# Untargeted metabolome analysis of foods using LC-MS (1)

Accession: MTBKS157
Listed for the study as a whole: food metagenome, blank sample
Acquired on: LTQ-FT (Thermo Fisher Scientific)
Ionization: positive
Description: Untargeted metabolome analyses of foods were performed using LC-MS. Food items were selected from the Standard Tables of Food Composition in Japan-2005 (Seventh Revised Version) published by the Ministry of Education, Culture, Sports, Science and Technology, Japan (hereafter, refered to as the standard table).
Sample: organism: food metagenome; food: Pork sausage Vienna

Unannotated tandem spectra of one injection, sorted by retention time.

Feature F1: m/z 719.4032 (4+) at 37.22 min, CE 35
<Mz>516.9928 577.0814 636.4116 658.1868 673.6456 679.5758 686.7234 692.7364 705.5448 764.2322 770.6168 789.4212 790.0657 802.1843 803.0198 825.5279 854.6589 915.4195 968.8212 1883.6136 1930.5798 1935.1835 1939.5100 1954.1051 1955.4934 1964.9034 1988.2928 1994.2372</Mz>
<RelativeIntensity>27.64 36.94 15.53 25.81 10.09 20.26 11.23 12.55 13.99 10.47 11.79 15.33 14.92 100.00 20.65 11.44 12.59 20.58 10.50 38.09 15.95 13.49 41.33 18.43 10.11 13.17 10.72 76.61</RelativeIntensity>

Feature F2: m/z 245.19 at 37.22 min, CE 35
<Mz>84.9165 85.9997 112.9175 132.0478 164.7930 169.8751 185.0486 186.9800 196.0975 199.0074 201.0953 203.9302 217.1323 227.1174 228.1862 229.0316 236.2687</Mz>
<RelativeIntensity>6.99 100.00 1.01 4.90 1.01 1.36 63.53 2.62 1.09 31.81 1.29 4.63 7.49 52.49 1.37 2.52 1.62</RelativeIntensity>

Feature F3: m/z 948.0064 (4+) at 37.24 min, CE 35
<Mz>464.3896 561.3624 808.1417 812.7391 832.3064 856.3585 881.1189 912.6367 915.1122 917.2866 919.5777 928.7472 979.4224 1026.1777 1074.6068 1077.2526 1100.0237 1109.6738 1142.0181 1225.7576 1343.8527 1354.7467 1355.8347 1892.7039 1967.6505 1974.8508 1981.1111 1984.7449</Mz>
<RelativeIntensity>3.68 9.69 4.53 41.50 9.72 3.53 3.11 2.47 6.40 3.38 21.48 4.22 5.47 2.58 3.36 100.00 2.50 48.17 27.71 11.26 2.51 9.80 5.65 2.47 5.99 21.36 10.68 4.97</RelativeIntensity>

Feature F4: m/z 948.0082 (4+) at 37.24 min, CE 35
<Mz>561.4031 807.9693 812.6174 832.1639 914.8209 919.4530 928.9036 930.0363 979.3220 996.9785 1058.5044 1074.9436 1077.1965 1082.5571 1109.5698 1141.8484 1225.5845 1340.8698 1354.8075 1355.8876 1848.6428 1876.7762 1953.7516 1958.9825 1969.3192 1978.1573 1995.0901 1999.5511</Mz>
<RelativeIntensity>12.05 4.90 40.48 5.04 3.93 25.07 4.97 4.82 2.64 2.92 5.71 7.17 100.00 3.61 52.88 20.63 9.52 2.94 12.54 3.36 5.95 7.45 5.45 6.46 3.80 3.76 10.30 2.80</RelativeIntensity>

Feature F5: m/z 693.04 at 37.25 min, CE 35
<Mz>261.1379 389.1979 498.8758 502.4225 573.8924 584.6555 601.3585 606.3823 620.8490 621.7253 624.1272 632.0142 639.2761 644.4669 646.8641 649.6545 651.0308 652.5493 655.5253 657.7832 659.1014 663.4005 666.2934 672.3696 673.2325 673.9296 681.1581 681.9996</Mz>
<RelativeIntensity>17.26 26.12 8.08 37.55 9.67 10.89 21.58 15.00 29.74 19.06 12.28 7.55 8.09 14.64 19.58 15.44 100.00 11.56 11.23 10.07 11.08 13.05 7.34 29.93 21.58 10.59 35.74 7.85</RelativeIntensity>

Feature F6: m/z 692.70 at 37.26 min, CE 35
<Mz>261.0081 389.3085 401.1976 482.2863 502.3713 509.4707 535.4667 545.2457 557.6054 574.3539 583.0762 601.5257 615.3405 617.0711 621.1867 626.3270 636.9421 638.6189 644.6030 646.6251 647.8243 648.9120 650.8616 656.3690 659.0237 666.8349 675.2585 683.9187</Mz>
<RelativeIntensity>16.31 18.66 13.55 10.42 19.41 7.41 7.19 7.20 12.83 10.30 38.62 16.20 7.03 10.83 34.99 12.07 9.95 20.01 28.86 32.10 18.84 17.66 100.00 9.44 13.20 7.06 12.62 9.33</RelativeIntensity>

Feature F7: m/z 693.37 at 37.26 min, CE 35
<Mz>261.0941 389.3541 502.4777 557.3144 563.1561 572.3965 601.2201 602.3343 605.7717 606.6075 620.7324 621.4036 622.0777 626.4254 644.3954 645.1812 647.3023 648.4489 650.2556 651.3923 657.6409 658.4403 659.3788 672.2675 677.9765 681.2039 682.1537 683.2080</Mz>
<RelativeIntensity>29.00 46.14 31.64 21.79 23.83 21.31 100.00 27.93 27.98 25.42 41.87 38.94 20.63 25.27 68.95 24.50 28.17 23.88 24.91 71.04 43.31 35.45 31.30 64.94 22.77 40.43 29.71 43.04</RelativeIntensity>

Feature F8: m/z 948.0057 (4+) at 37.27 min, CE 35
<Mz>367.3025 464.4297 561.5221 812.6813 832.3259 856.4830 912.5165 919.5940 920.3643 979.2789 1025.8898 1077.2954 1078.5496 1109.6213 1141.6654 1142.2782 1225.7502 1354.8375 1355.8719 1692.1805 1866.8368 1899.2880 1939.5035 1950.3860 1955.5304 1957.6472 1958.5999 1980.3835</Mz>
<RelativeIntensity>3.22 5.39 7.97 44.31 6.83 5.72 3.78 18.18 4.34 3.16 3.60 100.00 3.62 62.50 10.69 19.95 11.28 14.67 8.53 4.75 16.64 3.81 3.52 11.58 3.65 3.56 7.95 3.42</RelativeIntensity>

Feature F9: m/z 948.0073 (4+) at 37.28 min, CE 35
<Mz>561.3389 808.2169 810.2948 812.8783 832.4941 856.7542 915.3133 919.6484 928.6539 1029.3923 1071.8767 1077.3071 1078.3345 1109.7212 1142.0491 1142.9550 1226.2305 1354.7435 1355.9520 1822.7167 1930.1959 1941.5924 1964.9183 1966.5875 1979.0765 1994.6012 1997.8440 1999.0465</Mz>
<RelativeIntensity>9.32 2.80 4.35 36.55 7.25 4.46 4.72 24.66 4.02 3.93 6.70 100.00 6.59 49.39 17.40 5.91 4.67 7.76 3.30 4.29 7.43 35.72 7.20 65.82 6.40 3.24 7.04 3.03</RelativeIntensity>

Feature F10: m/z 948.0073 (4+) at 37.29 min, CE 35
<Mz>367.2806 464.3142 561.4009 808.1359 812.6771 832.3090 919.4883 928.9085 993.3245 1071.4746 1074.5557 1077.1710 1078.1223 1109.4707 1110.1794 1141.9346 1174.1992 1225.3715 1239.6572 1354.7167 1798.0155 1883.9993 1902.2914 1943.4797 1958.3103 1976.1150 1994.8180 1997.8464</Mz>
<RelativeIntensity>4.96 3.55 9.05 3.77 38.09 4.29 11.83 5.80 4.48 5.53 6.58 100.00 2.93 47.22 3.11 14.97 6.12 3.57 3.11 11.66 24.73 5.08 12.90 25.44 3.48 4.06 3.38 6.26</RelativeIntensity>

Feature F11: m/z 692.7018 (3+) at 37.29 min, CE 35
<Mz>583.2270 601.5043 620.8146 644.4309 646.5500 650.9105 671.0356 672.6469 676.3536 681.3575 738.3678 768.8080 770.8446 777.7747 778.8047 787.8646 815.4283 835.4736 841.1761 844.5634 867.4175 908.4894 930.8357 965.7979 1936.8627 1961.0017 1985.1018 1997.3944</Mz>
<RelativeIntensity>11.46 11.78 52.98 14.97 27.32 100.00 13.35 12.62 20.51 20.18 17.32 15.58 11.25 31.42 13.28 13.57 21.84 13.51 11.24 34.86 14.38 66.50 13.32 24.67 30.37 43.41 27.71 41.85</RelativeIntensity>

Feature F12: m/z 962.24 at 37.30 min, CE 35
<Mz>465.4556 551.5284 554.4671 664.4074 680.6518 723.6190 727.4160 728.4732 729.4606 771.3474 782.0709 796.3919 802.1121 802.9818 825.8603 827.3188 834.3519 844.3389 850.4557 868.8957 877.1483 901.5731 926.9606 929.3422 942.7144 944.6573 947.0369 948.4238</Mz>
<RelativeIntensity>9.99 37.21 21.53 8.97 25.15 12.51 17.29 14.34 30.86 29.59 34.23 18.10 16.89 24.39 26.86 28.22 34.96 30.05 9.68 100.00 16.24 33.45 29.88 35.60 36.50 43.85 25.63 16.15</RelativeIntensity>

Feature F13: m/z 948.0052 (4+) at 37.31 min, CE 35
<Mz>367.1860 464.5021 561.3671 812.7287 832.2501 898.4739 914.9926 919.6917 923.1127 928.7969 1010.3384 1074.6970 1076.7112 1077.3118 1109.7159 1141.9988 1174.1929 1225.5173 1354.6666 1355.6443 1811.5470 1905.2312 1930.7113 1955.6930 1968.7140 1994.1019 1996.2828 1999.4784</Mz>
<RelativeIntensity>3.91 4.46 10.59 73.10 6.45 4.82 5.87 15.33 5.56 9.77 4.62 3.82 4.65 100.00 75.34 46.09 5.25 10.93 20.63 8.23 8.19 4.21 5.69 13.77 8.48 4.52 25.22 20.85</RelativeIntensity>

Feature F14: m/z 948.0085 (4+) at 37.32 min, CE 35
<Mz>561.4164 812.8168 813.6887 832.2303 912.3006 915.2625 919.1611 919.8275 928.9316 1071.3931 1077.4230 1103.8235 1109.7028 1142.2423 1174.0623 1225.7531 1354.8600 1355.7345 1808.3138 1848.7926 1929.0905 1932.3419 1947.8927 1951.0559 1963.4901 1971.3644 1976.1202 1979.5018</Mz>
<RelativeIntensity>6.05 47.22 8.05 12.99 9.34 13.05 15.28 25.34 5.76 5.28 100.00 8.18 49.76 31.81 5.56 8.10 9.76 12.51 7.42 7.97 21.26 12.31 24.96 7.58 63.77 44.17 30.32 10.02</RelativeIntensity>

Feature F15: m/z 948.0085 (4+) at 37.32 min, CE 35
<Mz>367.4658 464.3325 561.4675 812.6496 832.3140 856.7027 919.4203 920.2709 928.7829 958.8038 979.1251 993.6397 1071.0992 1077.0836 1079.2506 1109.5369 1141.8871 1147.7463 1174.4210 1225.4243 1354.7150 1355.8431 1857.3258 1886.9337 1945.2312 1960.3123 1975.7953 1985.4965</Mz>
<RelativeIntensity>3.69 4.85 14.99 47.73 14.11 3.58 34.86 3.09 9.35 3.41 3.13 3.16 3.15 100.00 4.28 78.52 31.62 3.11 7.24 10.99 17.83 7.09 7.35 6.01 4.44 7.51 19.14 10.03</RelativeIntensity>

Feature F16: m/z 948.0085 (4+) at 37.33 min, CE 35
<Mz>561.3972 562.4720 808.4482 812.9064 832.7700 856.7186 881.2764 912.6517 919.8096 928.9826 1075.2173 1076.9329 1077.6538 1109.3064 1109.9115 1141.9194 1142.5280 1174.6415 1225.8988 1354.7089 1355.6814 1356.7618 1862.6068 1911.9257 1926.2286 1933.2615 1948.4695 1961.2963</Mz>
<RelativeIntensity>13.64 3.93 6.54 68.12 9.64 4.72 4.11 7.98 19.07 6.39 5.93 13.24 100.00 3.91 43.58 15.78 10.07 4.78 13.04 6.67 8.71 5.04 4.35 8.39 5.48 6.23 6.93 4.47</RelativeIntensity>

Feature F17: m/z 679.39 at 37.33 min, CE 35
<Mz>463.0679 505.9976 512.6697 513.6121 518.5309 529.1080 562.7774 596.8478 598.3931 610.9788 614.3486 619.2921 634.2934 641.4904 642.2089 643.7674 646.3704 647.1948 648.1690 650.6450 652.4833 659.0064 659.8746 661.3332 666.4815 668.0662 668.8792 669.8092</Mz>
<RelativeIntensity>71.14 8.26 13.45 47.75 8.20 8.10 7.59 11.60 8.11 8.06 18.52 9.89 11.71 7.63 12.72 11.72 7.64 40.80 9.20 41.26 10.59 55.66 100.00 22.00 21.92 8.06 12.18 7.85</RelativeIntensity>

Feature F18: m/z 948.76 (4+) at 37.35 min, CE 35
<Mz>367.2829 561.4141 745.5790 810.3370 812.7322 813.4538 832.2285 832.8521 909.6898 912.9782 919.5358 929.0452 995.4128 1071.6454 1077.3292 1078.1505 1109.7594 1110.7747 1142.2676 1175.0691 1225.7712 1354.7004 1355.8383 1781.8639 1965.6107 1970.6373 1972.8397 1990.6511</Mz>
<RelativeIntensity>3.81 7.42 3.99 3.68 46.44 3.77 4.38 10.94 4.39 4.44 18.54 7.17 3.77 3.92 100.00 15.56 58.15 4.18 24.35 3.89 5.84 7.66 7.83 5.12 11.94 8.89 4.57 8.37</RelativeIntensity>

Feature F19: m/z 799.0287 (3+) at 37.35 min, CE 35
<Mz>457.1991 587.7288 686.7930 687.4429 706.5073 744.1519 745.0956 768.1394 777.3431 784.2979 787.3578 810.2964 845.2595 846.3122 908.4846 937.7012 1002.2192 1021.3896 1103.3445 1925.6757 1945.6647 1970.7802 1972.3270 1976.7006 1981.4694 1985.6981 1989.9193 1995.3885</Mz>
<RelativeIntensity>11.99 10.27 10.42 17.59 15.73 76.03 13.43 16.44 25.37 12.03 26.83 17.26 30.62 10.29 22.49 12.43 15.61 10.46 19.35 100.00 45.95 37.65 19.20 13.23 15.05 22.19 95.61 17.90</RelativeIntensity>

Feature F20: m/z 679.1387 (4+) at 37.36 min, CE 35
<Mz>462.9793 513.3193 514.3617 641.5405 642.8030 643.7985 647.1324 650.6819 659.2473 660.2036 699.6346 715.8855 728.5792 759.6577 760.5168 780.3846 808.6063 814.4285 846.2794 847.0904 847.7096 895.7955 896.6927 924.7003 925.6810 927.6723 1028.6636 1901.5426</Mz>
<RelativeIntensity>34.84 26.54 10.12 15.27 13.96 12.34 53.91 38.45 100.00 10.31 24.43 13.16 11.71 25.66 15.53 9.22 13.07 23.58 55.08 12.25 10.38 80.81 14.58 28.88 16.47 14.37 13.18 50.00</RelativeIntensity>

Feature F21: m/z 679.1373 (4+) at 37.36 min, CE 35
<Mz>462.7805 463.4077 513.4584 614.4141 634.3517 647.2725 650.7817 659.1980 659.9734 699.3214 700.0442 759.7476 770.7880 779.7026 789.3491 797.7863 814.5009 846.2315 847.2064 895.6682 896.4511 924.6124 927.7100 928.6943 1960.7003 1972.2091 1979.5975 1991.4949</Mz>
<RelativeIntensity>56.64 40.31 27.88 23.46 25.32 43.87 58.69 100.00 24.12 24.51 27.17 20.65 24.83 19.89 19.69 19.41 21.70 59.72 24.06 67.38 27.34 54.69 22.95 19.95 72.75 22.11 19.64 97.07</RelativeIntensity>

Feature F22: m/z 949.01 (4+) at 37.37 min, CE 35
<Mz>464.3696 561.3783 808.2205 810.4314 812.9149 813.9323 832.6683 857.0853 914.9836 919.7341 928.8668 979.1655 980.0662 1077.4095 1078.1001 1080.6776 1109.3984 1110.0414 1141.7345 1142.4991 1148.1218 1174.7653 1225.8274 1354.8605 1355.8721 1356.7520 1997.0702 1997.7023</Mz>
<RelativeIntensity>4.69 10.82 4.02 4.98 49.37 4.20 13.38 8.33 5.63 22.60 9.01 3.99 4.14 100.00 35.91 3.57 12.18 62.30 5.10 25.42 5.38 4.96 9.20 8.53 6.11 3.59 36.43 7.70</RelativeIntensity>

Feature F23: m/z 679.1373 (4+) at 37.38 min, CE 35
<Mz>463.0144 513.3845 514.5070 642.5896 647.2812 650.6512 659.0013 659.6721 699.4620 700.0711 715.4691 716.2358 728.6207 759.7565 771.4319 779.6025 814.4089 846.3070 895.5757 896.3121 924.7110 925.6508 927.6369 1028.3430 1932.9183 1987.1820 1992.3971 1996.3195</Mz>
<RelativeIntensity>82.47 46.12 19.54 37.60 46.90 46.97 94.29 94.92 21.86 42.53 32.67 24.43 20.95 20.28 23.56 29.08 42.60 100.00 69.82 66.89 54.93 26.46 37.92 22.34 36.94 85.21 30.86 58.79</RelativeIntensity>

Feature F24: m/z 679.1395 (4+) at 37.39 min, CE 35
<Mz>463.0930 513.4973 514.4800 634.2664 642.8503 647.0679 650.7147 659.0464 659.7336 665.4040 699.9107 733.7946 759.6575 779.7964 809.0490 814.3565 846.3301 895.5781 896.2117 924.6136 925.6812 927.5722 1028.5840 1918.7091 1935.0160 1952.2488 1953.4325 1985.0399</Mz>
<RelativeIntensity>22.20 12.45 5.06 7.48 5.26 8.71 14.31 19.71 22.14 4.75 12.16 4.90 7.51 4.92 6.13 10.78 18.55 16.16 15.54 17.21 6.58 9.46 5.09 12.20 100.00 4.90 11.69 13.88</RelativeIntensity>

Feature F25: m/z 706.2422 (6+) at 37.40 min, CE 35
<Mz>519.2682 579.7580 581.5947 608.8868 615.1450 623.9338 638.6768 669.5289 682.8904 685.6808 686.5153 695.0093 736.2774 740.1015 755.3040 772.7505 786.6315 792.5206 797.9348 798.9011 831.7447 871.2261 923.8682 954.0722 986.3725 1818.7136 1990.8734 1996.3839</Mz>
<RelativeIntensity>20.10 26.98 33.67 30.57 38.99 43.48 63.92 28.54 19.97 37.28 28.88 29.15 24.43 43.80 23.58 24.22 29.69 20.74 100.00 27.42 64.89 36.45 43.85 26.98 25.88 57.42 26.66 19.79</RelativeIntensity>

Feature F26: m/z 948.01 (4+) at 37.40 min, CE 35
<Mz>561.5037 698.6818 776.0085 807.9082 812.5205 832.2829 856.5128 860.5665 919.2558 925.5142 927.5707 1051.8248 1061.4764 1074.6415 1077.0876 1078.0768 1079.8551 1109.3411 1141.7184 1354.8690 1767.8743 1858.0603 1888.0090 1937.7203 1958.0334 1981.6995 1989.9535 1993.7076</Mz>
<RelativeIntensity>6.37 2.08 2.25 2.23 14.72 6.05 2.39 2.46 3.85 3.14 3.24 2.54 2.17 2.22 36.99 2.67 3.49 10.60 4.53 5.80 3.71 5.68 7.88 7.53 40.33 30.40 100.00 11.82</RelativeIntensity>

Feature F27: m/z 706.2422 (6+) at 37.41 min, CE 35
<Mz>608.7436 615.1635 619.2888 624.0275 638.5224 666.2216 682.4739 686.0454 687.5073 690.9979 735.6920 740.4498 755.1964 768.6772 772.7807 795.7652 797.7897 805.8451 831.2341 833.0904 871.4248 1921.8539 1951.5890 1954.5846 1965.4255 1967.2130 1979.4554 1982.2887</Mz>
<RelativeIntensity>20.23 20.13 15.60 12.74 20.20 12.45 13.10 21.72 14.43 14.16 21.64 17.08 13.42 10.30 10.03 10.62 60.35 9.91 15.56 13.76 30.54 56.10 13.26 31.27 16.03 23.18 10.06 100.00</RelativeIntensity>

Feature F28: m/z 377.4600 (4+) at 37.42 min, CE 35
<Mz>173.9032 365.7639 367.1617 407.1447 439.8126 445.5700 489.3259</Mz>
<RelativeIntensity>1.33 5.00 1.91 1.59 2.13 100.00 3.99</RelativeIntensity>

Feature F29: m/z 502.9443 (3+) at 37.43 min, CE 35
<Mz>173.9570 360.0874 389.7160 429.3197 445.1978 445.8192 454.0786 485.8183 489.7163 518.0787 537.2110 574.4533 575.0552 594.5551 609.9513 610.9412 650.3738 658.3394 659.0544 659.7477 667.6723 668.6177 671.9680 680.9716 681.5979 690.2870 691.0349 888.7342</Mz>
<RelativeIntensity>2.75 6.16 5.65 5.19 9.56 5.51 4.38 2.84 2.71 7.16 2.58 8.11 2.78 4.61 9.83 6.11 4.90 8.59 8.92 2.36 100.00 13.66 2.85 20.83 16.66 6.81 3.49 2.71</RelativeIntensity>

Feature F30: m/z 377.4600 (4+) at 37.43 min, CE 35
<Mz>145.9356 173.9504 365.6623 367.2273 407.1497 439.6279 445.6387 489.1964 489.9149</Mz>
<RelativeIntensity>1.22 1.40 3.20 1.53 2.39 2.18 100.00 2.50 1.04</RelativeIntensity>

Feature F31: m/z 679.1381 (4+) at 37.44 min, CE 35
<Mz>463.1171 513.3612 647.4930 650.7567 659.2466 660.2064 699.6432 846.4321 895.4409 896.2318 924.6453 925.6865 927.5877 1879.6124 1977.0966 1991.9166</Mz>
<RelativeIntensity>2.48 1.33 1.05 1.72 5.53 1.42 1.67 2.83 2.15 2.98 2.12 1.07 1.17 2.36 4.58 100.00</RelativeIntensity>

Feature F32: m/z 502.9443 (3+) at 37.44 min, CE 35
<Mz>173.9497 289.0697 360.0698 389.7644 390.4807 407.3818 429.3803 445.6249 453.8423 517.9000 574.4894 575.1823 594.7191 609.8871 610.6170 615.7778 624.6010 650.2933 651.5121 658.7913 659.6909 667.7567 668.6677 672.4117 681.1826 682.2017 690.2103 691.0165</Mz>
<RelativeIntensity>3.05 2.67 6.74 4.68 3.35 4.79 4.98 16.38 2.48 5.26 8.07 3.74 8.98 12.61 11.30 2.70 3.85 6.43 4.36 14.73 8.79 100.00 22.47 2.93 48.24 15.33 13.67 5.26</RelativeIntensity>

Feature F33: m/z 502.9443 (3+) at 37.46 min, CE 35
<Mz>173.8700 360.0527 389.9832 407.0425 429.5946 445.4908 446.1436 453.8420 486.0765 487.1466 518.0494 537.1911 574.6145 594.6661 603.5949 610.2988 650.4306 651.3738 658.6825 659.5861 667.7084 668.5776 672.1022 681.1765 682.1773 690.2088 690.9892 778.5468</Mz>
<RelativeIntensity>4.28 4.37 4.38 6.86 9.62 18.49 4.35 2.45 2.78 2.88 4.14 2.66 8.72 3.83 3.93 16.30 6.10 2.54 14.05 5.77 100.00 16.98 2.80 43.09 3.52 14.23 3.16 2.89</RelativeIntensity>

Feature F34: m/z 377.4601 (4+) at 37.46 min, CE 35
<Mz>145.9425 173.9340 365.7281 367.1761 407.2304 439.7585 445.5695 489.4473 594.5639</Mz>
<RelativeIntensity>1.23 2.14 3.65 2.53 3.04 4.09 100.00 3.53 1.25</RelativeIntensity>

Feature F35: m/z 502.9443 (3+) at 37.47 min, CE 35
<Mz>173.9785 360.1098 390.9708 407.1541 429.3558 445.5381 446.2673 453.8632 517.9687 518.7758 574.7012 594.4543 595.0563 603.6689 610.1695 611.2632 624.7128 650.3292 658.4281 659.2535 667.7276 668.6053 672.9220 681.1784 682.1833 690.1836 691.2645 906.7215</Mz>
<RelativeIntensity>2.37 4.90 2.22 8.37 4.99 15.52 4.72 2.22 4.31 3.03 11.91 4.39 4.38 2.58 13.87 2.22 3.66 7.61 7.79 9.38 100.00 19.75 2.28 37.82 8.58 13.39 2.38 2.60</RelativeIntensity>

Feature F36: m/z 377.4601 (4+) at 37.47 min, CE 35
<Mz>145.9600 173.8372 365.8566 367.2542 407.4267 439.9606 445.5836 489.3920</Mz>
<RelativeIntensity>1.73 1.93 3.17 1.45 2.04 2.28 100.00 2.44</RelativeIntensity>

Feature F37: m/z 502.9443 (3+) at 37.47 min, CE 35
<Mz>173.8767 360.1399 390.0733 407.0699 407.9138 429.4078 445.4608 453.8778 487.1400 497.3336 517.9262 537.0959 574.2986 574.9073 575.5333 594.8297 610.1861 611.2255 650.3239 658.8076 659.6836 667.7319 668.6741 673.1580 681.2202 682.3325 690.0626 691.1486</Mz>
<RelativeIntensity>3.88 6.65 4.89 5.99 3.45 7.12 18.76 3.52 3.24 3.54 3.09 2.81 5.18 3.60 3.07 4.64 12.57 6.10 6.06 9.73 5.73 100.00 20.37 3.20 34.79 8.70 8.03 3.59</RelativeIntensity>

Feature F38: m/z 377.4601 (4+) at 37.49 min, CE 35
<Mz>145.9129 173.9738 365.7320 367.2373 407.1916 439.7686 445.5700 489.3680</Mz>
<RelativeIntensity>1.50 2.49 4.96 2.18 4.07 3.71 100.00 5.98</RelativeIntensity>

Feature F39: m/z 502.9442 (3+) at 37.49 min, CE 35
<Mz>289.1137 360.0188 389.7356 407.2113 429.5061 445.5103 446.1731 454.0071 518.1641 537.1246 574.4803 575.1794 594.4468 595.2327 610.1364 624.4357 650.4597 658.6957 659.5844 667.6982 668.5932 672.2563 673.0455 680.9582 681.7050 690.1796 778.6678 888.7628</Mz>
<RelativeIntensity>2.10 3.32 2.44 5.96 4.88 20.57 3.94 2.49 4.43 2.65 9.06 2.66 3.16 2.60 13.02 3.71 3.64 11.21 4.37 100.00 5.39 2.31 3.29 20.69 18.36 8.22 2.36 3.03</RelativeIntensity>

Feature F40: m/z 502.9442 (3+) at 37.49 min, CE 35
<Mz>173.9641 360.1159 407.2314 429.4649 445.5391 454.0688 489.0987 491.0812 518.1409 574.5763 587.0593 594.7273 603.3242 610.1276 610.9515 650.3974 658.6122 659.5753 667.6995 668.6639 672.7784 681.0999 681.9447 682.5973 690.1565 691.1501 778.5040 888.5486</Mz>
<RelativeIntensity>2.83 6.07 7.73 8.60 24.05 5.45 2.91 3.68 8.22 12.34 2.55 6.99 4.40 18.32 4.64 9.17 10.02 7.14 100.00 23.33 5.08 35.60 10.57 3.27 14.84 2.45 3.31 2.28</RelativeIntensity>

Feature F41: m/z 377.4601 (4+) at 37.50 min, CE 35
<Mz>145.8114 173.9875 365.7906 366.8462 367.5617 407.3676 439.5965 445.7284 489.4085</Mz>
<RelativeIntensity>1.66 1.97 3.91 1.41 1.24 3.00 1.89 100.00 3.57</RelativeIntensity>

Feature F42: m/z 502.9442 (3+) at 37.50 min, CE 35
<Mz>360.0483 389.8026 390.5368 407.2269 429.4726 439.7771 445.6165 454.1165 485.9098 518.5861 519.5982 574.4572 575.3983 594.6298 610.1992 611.1289 624.8749 650.3507 651.4397 658.6671 659.5225 667.7470 668.6840 672.2221 681.2054 682.1580 690.1102 691.1212</Mz>
<RelativeIntensity>5.87 6.44 4.04 6.43 5.18 4.28 23.30 5.22 3.67 2.37 2.66 8.45 6.60 9.09 14.45 4.59 5.69 4.75 3.59 13.21 4.73 100.00 27.37 2.42 41.26 12.52 13.24 6.70</RelativeIntensity>

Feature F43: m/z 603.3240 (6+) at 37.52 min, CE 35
<Mz>403.4382 547.7711 553.9337 568.2632 581.5283 583.8484 584.5444 586.3466 589.8752 590.6375 594.9084 639.0134 671.9384 673.4063 674.8237 675.6877 684.6276 687.2411 689.1296 692.0197 694.8704 712.0462 729.9785 733.0581 736.8243 766.3810 1957.4550 1965.4586</Mz>
<RelativeIntensity>4.99 6.51 5.77 4.20 22.60 4.34 21.50 3.93 11.46 12.92 12.30 6.65 5.60 8.06 9.35 100.00 31.98 4.44 5.21 5.36 7.75 4.61 10.89 7.77 4.64 18.80 4.22 7.64</RelativeIntensity>

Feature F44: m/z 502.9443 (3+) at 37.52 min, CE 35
<Mz>173.9657 360.1297 407.2240 429.6497 445.6602 454.2930 487.2106 489.2238 497.1613 518.0775 536.9396 574.6365 594.7280 603.5313 610.2032 611.1440 624.6638 650.4394 651.4722 658.7866 659.5500 667.7314 668.6782 672.7514 681.2190 682.2292 690.2187 888.6794</Mz>
<RelativeIntensity>4.84 5.00 4.13 5.14 17.31 2.53 2.17 3.48 3.18 4.08 3.03 11.85 6.63 3.10 21.79 4.21 4.05 6.65 3.29 12.65 2.53 100.00 22.02 4.35 32.28 9.43 8.16 2.21</RelativeIntensity>

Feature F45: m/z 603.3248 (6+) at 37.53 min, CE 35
<Mz>567.4875 575.0143 581.3080 582.0407 584.3688 585.3050 586.3951 589.5865 590.8190 594.7820 661.5198 673.5186 675.5346 676.2996 684.5983 685.4069 698.5107 711.9238 729.8157 733.4304 736.8706 743.4182 765.9722 1968.1350 1970.6998 1975.3381 1981.6321 1993.5355</Mz>
<RelativeIntensity>7.40 8.19 13.07 33.69 9.78 10.33 8.45 7.68 25.12 12.79 14.23 8.96 100.00 29.93 34.86 7.98 9.64 8.70 10.82 11.05 16.16 10.86 17.08 10.80 11.61 11.87 26.68 29.66</RelativeIntensity>

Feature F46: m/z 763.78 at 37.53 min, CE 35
<Mz>401.1703 555.6113 577.4470 619.6324 663.3644 669.7287 687.5695 692.6072 694.7090 698.6050 712.5214 714.5461 720.0322 721.1825 725.9692 730.9588 731.7696 733.4921 735.3727 739.2331 740.0669 741.9784 742.7567 744.2242 745.2147 746.2488 748.9019 751.3440</Mz>
<RelativeIntensity>5.78 7.78 7.65 10.65 8.78 6.29 7.55 14.79 5.37 32.47 15.83 5.77 7.45 14.34 11.03 62.89 8.95 11.31 13.35 5.29 18.49 83.89 15.19 26.27 100.00 9.41 5.75 26.61</RelativeIntensity>

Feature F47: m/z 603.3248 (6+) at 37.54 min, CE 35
<Mz>547.6987 567.0284 573.9811 578.6014 581.7571 584.4827 587.5242 590.6579 593.8830 594.9658 638.6352 639.5903 662.5766 669.2071 675.4717 676.1622 684.5804 697.4755 729.9119 733.5890 736.9466 766.3979 767.1910 1838.7483 1949.6632 1962.8148 1986.0544 1997.9108</Mz>
<RelativeIntensity>10.03 11.08 10.36 7.21 37.87 15.14 10.25 22.16 8.64 16.50 8.33 10.72 8.80 12.07 100.00 32.35 56.30 11.35 11.35 10.97 11.62 27.44 7.62 19.59 69.92 10.89 52.59 36.38</RelativeIntensity>

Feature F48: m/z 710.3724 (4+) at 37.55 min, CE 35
<Mz>601.7195 645.3225 649.6324 652.8298 690.5978 691.9745 697.2344 698.2643 701.5606 718.9567 756.5821 775.7880 809.4372 822.0981 828.4860 830.5386 866.0324 881.2095 978.6545 979.3049 1078.2426 1851.8768 1896.8202 1913.7831 1954.4783 1968.6730 1976.9501 1983.2894</Mz>
<RelativeIntensity>20.47 24.22 20.32 27.81 14.73 16.05 100.00 31.86 44.63 48.83 17.93 96.24 22.20 14.70 52.78 23.27 14.72 15.58 33.11 56.69 15.26 18.93 43.51 25.05 13.27 21.51 27.42 13.59</RelativeIntensity>

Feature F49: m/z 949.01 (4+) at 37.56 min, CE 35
<Mz>464.4722 561.3417 808.2829 812.8548 813.7886 832.8431 915.2191 919.6526 923.0800 928.7311 929.4260 1076.9821 1077.6252 1109.7808 1142.2949 1174.6362 1225.8025 1354.6179 1355.6663 1899.3383 1930.6125 1949.1438 1951.6327 1967.9226 1972.7535 1977.4027 1982.9368 1993.6371</Mz>
<RelativeIntensity>5.55 8.78 4.34 53.52 6.83 5.17 9.37 25.88 4.61 5.99 3.82 11.72 100.00 66.80 29.81 6.05 21.51 14.12 10.74 42.87 8.54 4.54 4.16 4.08 5.71 64.75 26.39 4.69</RelativeIntensity>

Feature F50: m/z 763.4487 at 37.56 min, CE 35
<Mz>586.5228 617.4073 692.4240 699.3738 731.3735 741.3315 742.3151 743.0270 744.8367 745.5218 752.7756</Mz>
<RelativeIntensity>22.14 23.48 38.51 23.87 61.86 40.95 54.24 27.36 60.04 100.00 72.51</RelativeIntensity>

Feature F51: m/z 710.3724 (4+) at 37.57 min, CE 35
<Mz>497.2073 554.0535 649.2270 652.9443 672.1381 697.0546 698.2045 701.5716 719.0881 769.5952 775.6581 809.2645 828.4016 830.4011 866.0113 880.2756 881.0161 958.8172 978.7210 1077.6464 1078.2634 1827.2733 1887.5243 1908.2234 1958.2625 1977.1945 1986.7653 1998.1273</Mz>
<RelativeIntensity>11.06 11.29 11.88 37.35 12.29 98.44 10.63 71.34 42.92 17.98 68.65 20.39 55.81 20.56 13.70 13.64 16.03 11.65 25.93 30.49 13.20 100.00 15.19 21.64 23.28 41.16 47.49 33.89</RelativeIntensity>
